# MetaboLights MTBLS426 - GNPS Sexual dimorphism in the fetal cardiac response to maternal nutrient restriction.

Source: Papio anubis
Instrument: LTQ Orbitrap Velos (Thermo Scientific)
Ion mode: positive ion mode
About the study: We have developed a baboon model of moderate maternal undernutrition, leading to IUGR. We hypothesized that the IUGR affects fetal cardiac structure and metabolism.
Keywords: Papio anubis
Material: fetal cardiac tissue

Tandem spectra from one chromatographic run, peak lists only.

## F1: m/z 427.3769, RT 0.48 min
peak(129.0332, 8) peak(136.1090, 3) peak(185.0570, 8) peak(203.0443, 4) peak(269.1505, 100) peak(287.1980, 25)
peak(315.2058, 23) peak(367.0574, 4) peak(408.8465, 5) peak(409.8700, 10)

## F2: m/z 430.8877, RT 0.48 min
peak(209.0281, 18) peak(311.0961, 17) peak(318.9475, 100) peak(321.0428, 99) peak(342.2090, 53) peak(343.1357, 51)
peak(395.0544, 19) peak(413.2157, 58) peak(414.3936, 17) peak(422.2847, 18)

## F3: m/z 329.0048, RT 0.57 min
peak(135.1118, 14) peak(175.0552, 8) peak(177.1615, 10) peak(251.1156, 28) peak(253.0011, 100) peak(269.2876, 18)
peak(283.2158, 17) peak(300.3180, 7) peak(301.2855, 8) peak(311.1735, 14)

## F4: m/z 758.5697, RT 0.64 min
peak(184.0479, 100) peak(281.0167, 22) peak(299.0040, 18) peak(341.0782, 9) peak(415.1041, 4) peak(429.8502, 13)
peak(503.2595, 43) peak(625.5051, 4) peak(698.6637, 3) peak(723.0314, 5)

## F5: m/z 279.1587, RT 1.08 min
peak(122.0692, 2) peak(148.9922, 36) peak(167.0382, 5) peak(187.1129, 3) peak(205.0490, 100) peak(235.2610, 2)
peak(237.9039, 3) peak(243.0846, 2) peak(261.0293, 21) peak(274.9827, 2)

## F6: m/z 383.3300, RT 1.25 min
peak(125.0088, 15) peak(163.1193, 27) peak(229.1428, 26) peak(239.2171, 30) peak(247.1221, 16) peak(297.0842, 20)
peak(320.3947, 15) peak(322.9860, 49) peak(365.2607, 100) peak(366.1678, 37)

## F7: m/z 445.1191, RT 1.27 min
peak(121.0785, 4) peak(223.1131, 3) peak(341.0190, 5) peak(368.8201, 3) peak(382.2179, 4) peak(402.8556, 4)
peak(413.0977, 3) peak(427.0216, 18) peak(428.1631, 13) peak(429.1661, 100)

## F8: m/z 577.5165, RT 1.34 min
peak(123.1477, 10) peak(151.0372, 17) peak(219.1395, 12) peak(239.2009, 40) peak(247.3081, 11) peak(265.3289, 100)
peak(266.3076, 33) peak(536.7847, 18) peak(559.0254, 16) peak(561.3671, 13)

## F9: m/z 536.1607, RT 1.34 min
peak(223.9806, 3) peak(281.0962, 31) peak(299.1326, 6) peak(493.5465, 11) peak(494.8407, 2) peak(501.8408, 4)
peak(503.1643, 64) peak(518.6536, 12) peak(519.3284, 100) peak(520.2979, 3)

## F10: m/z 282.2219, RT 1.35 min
peak(131.0580, 15) peak(133.0455, 11) peak(149.1672, 12) peak(150.0948, 11) peak(184.0995, 14) peak(189.1966, 20)
peak(211.1249, 32) peak(247.2245, 16) peak(264.0316, 28) peak(265.1777, 100)

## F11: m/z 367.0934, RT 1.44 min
peak(159.1706, 4) peak(247.2679, 6) peak(303.3241, 4) peak(307.2810, 9) peak(309.1048, 100) peak(323.2848, 6)
peak(325.1796, 6) peak(340.2163, 38) peak(349.2607, 32) peak(350.2149, 5)

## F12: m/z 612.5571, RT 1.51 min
peak(221.2706, 11) peak(355.2069, 43) peak(356.2758, 33) peak(357.1846, 100) peak(372.0685, 10) peak(553.2550, 22)
peak(577.4381, 21) peak(594.9069, 33) peak(595.8708, 57) peak(612.5583, 24)
